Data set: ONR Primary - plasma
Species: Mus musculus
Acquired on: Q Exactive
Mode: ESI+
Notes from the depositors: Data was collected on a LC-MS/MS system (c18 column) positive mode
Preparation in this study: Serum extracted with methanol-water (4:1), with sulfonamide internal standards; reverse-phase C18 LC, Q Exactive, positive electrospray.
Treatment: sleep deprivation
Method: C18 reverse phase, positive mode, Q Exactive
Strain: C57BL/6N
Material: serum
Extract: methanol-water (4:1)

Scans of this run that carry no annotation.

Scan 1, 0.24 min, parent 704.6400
392.7950 (7) / 324.8090 (8) / 287.8996 (9) / 285.9022 (12) / 266.8497 (14) / 258.8184 (14) / 256.8205 (27) / 219.0828 (9) / 218.9198 (18) / 216.9227 (36) / 208.8913 (31) / 206.8941 (31) / 200.8592 (9) / 198.8626 (22) / 196.8651 (12) / 191.0402 (25) / 176.0406 (9) / 169.9859 (65) / 164.0294 (8) / 162.0504 (11) / 138.9063 (8) / 120.0032 (7) / 112.8956 (17) / 98.9191 (27) / 96.9218 (35) / 90.9766 (18) / 82.9450 (45) / 80.9481 (100)

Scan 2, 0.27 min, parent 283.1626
283.1627 (11) / 167.0875 (3) / 166.0840 (100) / 140.0683 (55)

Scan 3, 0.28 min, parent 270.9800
234.9815 (12) / 214.0063 (100) / 212.9996 (9) / 212.9747 (8) / 140.0682 (22) / 135.0028 (24) / 96.9218 (54) / 82.9451 (10) / 80.9481 (72) / 62.9821 (6)

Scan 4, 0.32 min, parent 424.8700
366.9457 (3) / 365.1050 (7) / 315.2049 (3) / 308.9871 (4) / 308.7605 (5) / 298.9573 (4) / 297.0041 (4) / 280.9937 (5) / 268.9471 (6) / 267.0257 (4) / 234.9819 (39) / 226.9370 (5) / 220.0659 (5) / 214.8928 (19) / 214.0060 (5) / 194.0221 (39) / 192.0437 (5) / 191.0772 (40) / 191.0404 (100) / 181.0087 (5) / 177.0251 (5) / 169.9858 (19) / 135.0031 (58) / 132.9871 (5) / 96.9215 (3) / 87.9769 (5) / 82.9451 (36) / 80.9480 (98)

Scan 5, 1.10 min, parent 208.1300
208.1332 (13) / 184.9691 (14) / 184.9201 (3) / 174.9851 (2) / 167.0132 (8) / 149.0600 (8) / 143.9968 (26) / 125.9863 (24) / 102.9703 (9) / 84.9598 (100)

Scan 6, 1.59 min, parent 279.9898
256.8825 (26) / 237.9076 (6) / 224.0006 (5) / 178.1289 (4) / 166.8160 (4) / 136.0728 (4) / 105.0336 (100) / 84.9599 (52)

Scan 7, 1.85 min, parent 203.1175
203.1179 (100) / 188.0938 (7) / 179.9552 (6) / 163.0002 (10) / 162.0077 (5) / 157.9725 (8) / 139.9822 (47) / 138.9863 (5) / 91.9118 (5) / 84.9597 (26) / 62.0604 (22)

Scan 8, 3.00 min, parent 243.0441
229.2199 (3) / 220.9931 (17) / 220.0284 (27) / 215.0233 (29) / 211.0275 (4) / 202.0164 (23) / 197.0120 (100) / 187.0077 (11) / 184.1334 (5) / 179.0004 (64) / 169.0853 (3) / 160.9900 (14) / 151.0760 (4) / 150.9700 (2) / 142.9817 (5) / 134.9739 (10) / 116.9633 (16) / 113.0810 (2) / 111.0438 (2) / 105.0338 (17) / 90.9475 (3) / 72.9374 (3) / 56.9653 (2)

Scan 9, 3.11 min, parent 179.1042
179.1051 (4) / 155.9745 (7) / 140.9514 (3) / 139.0178 (7) / 119.0493 (2) / 116.0018 (17) / 113.9638 (5) / 97.9913 (50) / 72.9373 (3) / 70.9808 (2) / 56.9653 (100)

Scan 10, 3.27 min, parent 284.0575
284.0578 (32) / 266.0483 (2) / 262.0435 (3) / 261.0416 (100) / 243.0314 (15) / 225.0202 (7) / 220.9057 (2) / 187.0053 (10) / 111.0439 (2) / 89.0597 (3) / 84.9602 (2) / 74.9312 (2) / 72.9374 (3) / 69.0336 (2)

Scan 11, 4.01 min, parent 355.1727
355.1725 (100) / 331.9185 (8) / 314.8093 (3) / 308.9008 (14) / 276.8738 (5) / 258.8636 (10) / 218.8687 (13) / 205.9780 (3) / 144.8222 (3) / 143.1610 (2) / 116.0520 (2) / 51.9403 (2)

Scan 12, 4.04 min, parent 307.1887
307.1879 (100) / 290.2110 (41) / 289.1812 (9) / 266.1060 (11) / 261.1002 (32) / 243.0905 (60) / 225.0793 (9) / 84.9598 (5) / 52.0373 (4)

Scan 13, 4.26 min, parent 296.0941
296.0919 (6) / 273.9540 (8) / 273.0786 (25) / 255.9442 (28) / 255.0679 (7) / 250.9385 (45) / 232.9280 (100) / 222.9458 (5) / 214.9173 (28) / 204.9329 (25) / 186.9227 (22) / 176.9387 (8) / 158.9279 (27) / 99.0804 (4) / 84.9599 (41) / 81.0703 (5) / 72.9373 (5)

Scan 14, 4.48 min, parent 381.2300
381.2260 (100) / 341.1041 (10) / 197.1325 (7) / 190.8546 (7) / 160.0762 (15)

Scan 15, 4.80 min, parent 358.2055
358.2045 (33) / 353.1994 (9) / 349.2054 (3) / 336.1934 (8) / 335.1891 (100) / 318.1795 (3) / 317.1783 (73) / 83.0856 (2) / 81.0697 (2) / 56.9652 (2)

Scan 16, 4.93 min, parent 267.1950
267.1927 (91) / 249.1846 (100) / 211.0613 (16) / 189.1266 (21) / 173.1319 (13) / 135.1169 (18) / 133.1013 (37) / 131.0858 (13) / 121.1011 (51) / 121.0647 (15) / 119.0854 (21) / 113.0959 (53) / 109.1007 (14) / 107.0853 (56) / 97.1009 (14) / 97.0647 (39) / 95.0854 (85) / 95.0490 (22) / 93.0699 (69) / 91.0539 (13) / 85.1010 (16) / 85.0649 (18) / 81.0699 (50) / 79.0544 (17) / 71.0496 (15) / 69.0701 (37) / 67.0545 (45) / 57.0704 (13)

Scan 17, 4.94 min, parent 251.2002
251.1980 (100) / 233.1893 (40) / 215.1797 (19) / 191.1794 (13) / 191.1422 (25) / 189.1645 (11) / 175.1476 (19) / 159.1167 (9) / 155.1066 (42) / 137.0961 (43) / 135.1165 (14) / 123.1166 (12) / 123.0803 (10) / 121.1012 (22) / 119.0851 (19) / 113.0961 (16) / 109.1013 (27) / 107.0857 (11) / 99.0804 (17) / 97.0649 (12) / 95.0855 (45) / 93.0697 (13) / 85.0648 (14) / 81.0700 (23) / 79.0544 (11) / 71.0860 (12) / 67.0546 (18) / 57.0703 (11)

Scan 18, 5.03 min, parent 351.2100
351.2143 (77) / 328.1808 (5) / 310.1678 (40) / 305.1624 (26) / 305.1298 (4) / 292.1584 (5) / 287.1519 (100) / 287.1180 (14) / 269.1419 (54) / 263.1613 (16) / 251.1299 (4) / 249.1439 (4) / 236.2371 (14) / 209.1694 (3) / 126.0441 (4) / 95.0852 (5) / 84.9599 (4) / 57.0274 (2)

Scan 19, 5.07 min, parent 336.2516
336.2514 (100) / 318.2424 (11) / 304.1892 (4) / 300.3143 (2) / 255.2325 (2) / 248.8518 (3) / 218.8698 (2) / 130.1565 (2) / 105.8928 (2) / 84.9598 (10) / 80.9481 (2)

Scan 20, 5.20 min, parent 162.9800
141.0508 (6) / 140.9725 (5) / 140.0296 (14) / 139.9820 (34) / 139.9684 (13) / 123.0402 (23) / 122.0710 (3) / 122.0189 (3) / 121.9578 (100) / 121.1012 (4) / 118.0348 (18) / 116.9660 (9) / 114.0402 (3) / 113.9637 (3) / 107.0854 (4) / 100.0243 (69) / 98.9416 (4) / 82.0139 (19) / 80.9451 (8) / 80.9315 (20)

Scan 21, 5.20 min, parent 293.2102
293.2092 (100) / 275.1999 (32) / 246.8541 (8) / 228.9159 (6) / 175.1117 (21) / 163.1113 (16) / 161.0957 (6) / 151.1117 (6) / 149.0965 (8) / 147.1170 (7) / 137.0963 (29) / 135.0805 (7) / 133.1011 (14) / 131.0858 (13) / 123.0809 (7) / 119.0857 (11) / 107.0855 (20) / 105.0698 (8) / 99.0440 (8) / 97.0646 (8) / 95.0854 (34) / 95.0491 (44) / 93.0699 (20) / 85.0647 (16) / 84.9598 (22) / 81.0701 (34) / 71.0494 (7) / 67.0546 (19)

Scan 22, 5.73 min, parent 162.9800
141.0509 (6) / 140.9722 (4) / 140.0295 (10) / 139.9820 (20) / 139.9684 (14) / 123.0403 (21) / 122.0714 (4) / 121.9578 (100) / 121.1010 (4) / 118.0348 (18) / 116.9659 (6) / 114.0402 (3) / 107.0853 (3) / 105.0335 (21) / 100.0243 (62) / 98.9417 (4) / 93.0698 (4) / 82.0139 (20) / 80.9451 (3) / 80.9315 (19)

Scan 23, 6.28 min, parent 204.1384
204.1383 (42) / 163.0502 (2) / 162.9846 (5) / 154.9903 (26) / 139.9812 (5) / 139.9700 (5) / 131.9743 (29) / 127.9792 (3) / 121.9579 (32) / 113.9637 (100) / 90.9478 (2) / 80.9317 (2) / 72.9373 (7)

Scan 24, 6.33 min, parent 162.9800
145.0398 (2) / 141.0513 (5) / 140.9722 (4) / 140.0296 (5) / 139.9821 (12) / 139.9684 (12) / 123.0403 (15) / 122.0711 (4) / 121.9579 (100) / 121.1012 (3) / 118.0349 (15) / 116.9659 (3) / 113.9637 (4) / 107.0858 (3) / 100.0244 (47) / 98.9420 (3) / 82.0140 (15) / 80.9452 (2) / 80.9315 (17)

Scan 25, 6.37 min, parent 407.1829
407.1830 (100) / 384.1616 (4) / 366.1730 (7) / 357.1713 (1) / 350.1188 (1) / 344.1613 (1) / 343.1566 (14) / 326.1491 (1) / 325.1454 (10) / 323.1284 (1) / 273.1113 (1) / 100.9523 (1) / 75.9602 (1) / 72.9370 (1) / 71.0857 (1) / 57.0430 (1)

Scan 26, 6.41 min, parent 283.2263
283.2299 (77) / 265.2160 (18) / 251.1400 (15) / 247.2419 (11) / 242.1350 (31) / 223.2058 (45) / 183.1746 (34) / 149.1334 (14) / 141.1273 (13) / 135.1169 (32) / 123.1169 (21) / 121.1012 (34) / 109.1013 (49) / 109.0650 (17) / 107.0856 (21) / 97.1012 (30) / 97.0648 (13) / 96.0890 (11) / 95.0856 (100) / 93.0700 (24) / 85.1012 (36) / 83.0857 (44) / 81.0701 (64) / 71.0859 (61) / 69.0702 (33) / 67.0546 (34) / 57.0704 (74) / 55.0548 (21)

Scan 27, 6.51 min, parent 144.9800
144.9821 (20) / 135.9818 (3) / 122.0191 (4) / 121.9661 (100) / 103.9556 (16) / 62.9295 (24)

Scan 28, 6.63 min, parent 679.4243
400.2157 (9) / 383.2087 (4) / 382.2056 (27) / 377.2002 (5) / 373.2056 (3) / 360.1932 (6) / 359.1896 (65) / 342.1824 (10) / 341.1790 (100) / 89.0597 (2) / 56.9648 (2)

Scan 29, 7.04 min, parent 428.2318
428.2350 (8) / 388.2096 (4) / 387.2056 (32) / 382.2272 (7) / 359.2098 (4) / 349.2152 (2) / 341.2002 (21) / 326.2004 (11) / 317.2017 (2) / 309.1936 (2) / 308.1893 (23) / 304.1882 (4) / 303.1841 (52) / 299.1897 (4) / 286.1770 (8) / 285.1735 (100) / 267.1622 (15) / 177.0075 (2) / 149.0121 (3) / 131.0017 (5) / 112.9909 (3) / 56.9652 (3)

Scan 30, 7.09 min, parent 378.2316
378.2319 (34) / 373.2262 (22) / 369.2296 (2) / 359.2935 (2) / 356.2191 (8) / 355.2163 (100) / 338.2017 (14) / 337.2373 (3) / 337.2049 (34) / 310.2051 (11) / 249.1837 (2) / 125.0211 (3) / 123.0418 (8) / 71.0858 (2) / 57.0705 (2)

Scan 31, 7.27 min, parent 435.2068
412.1892 (34) / 395.2096 (8) / 395.1625 (9) / 394.2065 (63) / 385.2033 (7) / 371.1874 (97) / 369.1722 (5) / 353.1759 (100) / 351.1619 (22) / 165.1282 (4) / 77.9445 (4)

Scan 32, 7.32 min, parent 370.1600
370.1597 (100) / 352.1938 (13) / 350.1793 (2) / 330.2108 (3) / 329.2087 (51) / 269.0727 (2) / 211.2505 (1) / 209.0789 (2) / 161.0674 (2) / 128.9630 (3) / 123.9537 (1) / 116.0818 (1) / 113.9638 (2) / 95.0858 (5) / 90.9476 (2) / 89.9637 (3) / 84.9085 (1) / 81.0702 (2) / 72.9375 (3) / 69.0702 (2) / 67.0545 (2) / 57.0037 (1)

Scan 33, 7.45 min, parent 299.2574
299.2603 (80) / 263.2367 (19) / 245.2263 (11) / 165.1279 (8) / 161.1323 (9) / 151.1483 (8) / 149.1323 (8) / 147.1168 (9) / 137.1323 (8) / 133.1012 (26) / 123.1169 (30) / 121.1014 (21) / 119.0858 (9) / 111.1167 (31) / 109.1010 (43) / 107.0855 (23) / 97.1012 (68) / 95.0855 (100) / 93.0699 (9) / 85.1013 (25) / 83.0857 (63) / 81.0701 (62) / 71.0859 (78) / 69.0702 (65) / 67.0546 (36) / 57.0704 (84) / 57.0340 (23) / 55.0549 (35)

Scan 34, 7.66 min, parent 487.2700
452.3070 (11) / 451.3028 (95) / 431.2349 (15) / 416.1981 (3) / 376.1753 (8) / 375.1722 (100) / 369.2314 (4) / 331.2152 (3) / 320.1123 (4) / 319.1091 (52) / 313.2041 (11) / 295.1938 (3) / 263.0464 (38) / 57.0704 (36)

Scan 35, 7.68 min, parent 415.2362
415.2351 (3) / 378.3250 (12) / 377.3218 (55) / 376.3186 (100) / 369.2298 (3) / 354.2332 (2) / 336.2209 (9) / 331.2152 (10) / 313.2044 (31) / 295.1937 (6) / 119.0856 (4)

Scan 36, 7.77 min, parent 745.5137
456.2639 (4) / 415.2365 (48) / 410.2579 (5) / 387.2415 (13) / 369.2304 (20) / 354.2302 (6) / 336.2206 (25) / 331.2149 (30) / 327.2202 (4) / 314.2074 (8) / 313.2043 (100) / 295.1937 (24) / 112.9912 (3)

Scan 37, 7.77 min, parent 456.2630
456.2621 (3) / 416.2411 (4) / 415.2363 (26) / 410.2576 (5) / 387.2427 (2) / 377.2480 (3) / 370.2367 (2) / 369.2311 (19) / 354.2314 (8) / 337.2244 (3) / 336.2205 (29) / 332.2188 (2) / 331.2151 (33) / 327.2203 (4) / 314.2079 (9) / 313.2043 (100) / 296.1974 (2) / 295.1934 (27) / 149.0120 (3) / 131.0012 (4) / 112.9908 (4)

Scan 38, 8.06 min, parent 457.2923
457.2913 (100) / 368.1474 (4) / 95.0853 (5) / 67.0549 (4)

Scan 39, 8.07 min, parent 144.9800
144.9821 (15) / 131.9617 (3) / 121.9661 (100) / 103.9556 (23) / 62.9295 (25)

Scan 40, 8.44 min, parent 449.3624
431.3512 (46) / 413.3410 (100) / 395.3363 (10) / 389.3423 (14) / 163.1483 (10) / 161.1327 (14) / 159.1170 (10) / 149.1321 (10) / 145.1014 (12) / 135.1171 (28) / 135.0805 (11) / 133.1013 (24) / 131.0858 (11) / 123.1166 (11) / 121.1012 (26) / 119.0855 (14) / 109.1011 (26) / 107.0854 (38) / 105.0701 (23) / 97.1013 (27) / 95.0858 (62) / 93.0699 (27) / 83.0856 (22) / 81.0701 (54) / 69.0703 (32) / 67.0546 (33) / 57.0703 (32) / 55.0547 (24)

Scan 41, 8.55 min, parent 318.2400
318.2401 (100) / 295.0883 (7) / 274.8260 (7) / 262.7575 (7) / 254.8424 (6) / 253.8623 (9) / 113.9559 (5) / 109.1009 (6) / 95.0852 (9) / 80.9480 (6) / 59.9534 (4) / 57.0704 (5)

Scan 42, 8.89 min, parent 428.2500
359.0267 (5) / 344.2583 (4) / 328.2083 (4) / 287.1798 (15) / 275.1037 (3) / 247.0753 (5) / 233.0600 (8) / 219.0433 (9) / 205.0284 (13) / 204.0089 (4) / 194.9577 (4) / 176.9968 (3) / 165.0912 (4) / 162.9807 (3) / 162.9689 (14) / 144.9821 (100) / 140.0978 (2) / 135.9811 (3) / 121.9662 (97) / 103.9557 (14) / 95.0856 (3) / 83.0857 (3) / 81.0698 (3) / 80.9479 (4) / 73.0472 (3) / 62.9295 (3) / 59.0494 (2) / 57.0704 (2)

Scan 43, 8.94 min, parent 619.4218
579.1190 (3) / 341.2564 (23) / 340.2539 (100) / 339.2506 (79) / 337.1616 (4) / 183.0629 (13) / 177.0894 (3) / 111.0441 (2) / 109.1011 (3) / 95.0853 (4) / 83.0858 (3) / 81.0700 (3) / 80.9480 (3) / 73.0287 (3) / 70.1010 (2) / 67.0546 (3) / 59.0497 (17) / 57.0341 (4)

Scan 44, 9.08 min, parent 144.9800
144.9821 (15) / 131.9617 (3) / 121.9661 (100) / 103.9555 (23) / 62.9294 (24)

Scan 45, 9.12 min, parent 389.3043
389.3082 (100) / 372.2985 (8) / 371.2942 (45) / 347.2936 (9) / 329.2843 (4) / 291.7504 (2) / 177.0903 (19) / 175.0756 (2) / 165.0906 (7) / 161.0957 (4) / 157.1009 (2) / 135.0801 (4) / 119.0852 (3) / 109.1009 (3) / 109.0648 (9) / 107.0147 (2) / 95.0854 (4) / 93.0700 (2) / 83.0857 (2) / 81.0700 (5) / 80.9479 (3) / 75.1070 (2) / 71.0860 (3) / 67.0547 (2) / 57.0703 (8) / 55.0548 (2)

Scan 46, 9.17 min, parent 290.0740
290.0744 (55) / 268.0595 (7) / 267.0582 (100) / 265.0431 (19) / 221.9997 (8) / 186.1254 (5) / 183.9314 (5) / 166.9699 (12) / 163.0181 (9) / 151.1229 (6) / 125.9970 (9) / 121.9660 (26) / 111.1267 (5)

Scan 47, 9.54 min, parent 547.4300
547.4329 (100) / 319.2231 (8) / 291.1920 (10) / 273.9354 (7) / 262.1419 (6) / 210.1846 (9) / 193.0123 (7) / 157.0721 (7) / 109.1009 (6) / 95.0857 (11) / 81.0703 (8) / 69.0702 (6) / 59.0497 (5) / 57.0703 (6) / 55.0546 (6)

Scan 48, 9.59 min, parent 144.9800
144.9821 (16) / 131.9617 (3) / 121.9661 (100) / 103.9555 (24) / 62.9295 (24)

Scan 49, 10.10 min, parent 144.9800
144.9821 (16) / 131.9617 (3) / 121.9661 (100) / 103.9556 (23) / 62.9295 (24)

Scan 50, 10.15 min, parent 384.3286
384.3297 (100) / 227.1246 (2) / 222.9739 (2) / 92.0527 (13) / 91.9135 (3)

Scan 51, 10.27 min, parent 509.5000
509.5056 (6) / 359.4078 (4) / 327.3347 (3) / 310.3101 (13) / 299.3055 (18) / 283.2816 (6) / 282.2787 (99) / 281.2952 (26) / 271.2751 (21) / 255.2495 (3) / 254.2715 (5) / 254.2475 (100) / 253.2636 (30) / 226.2166 (15) / 205.8550 (3) / 131.1651 (3) / 91.9112 (5) / 62.0511 (3)
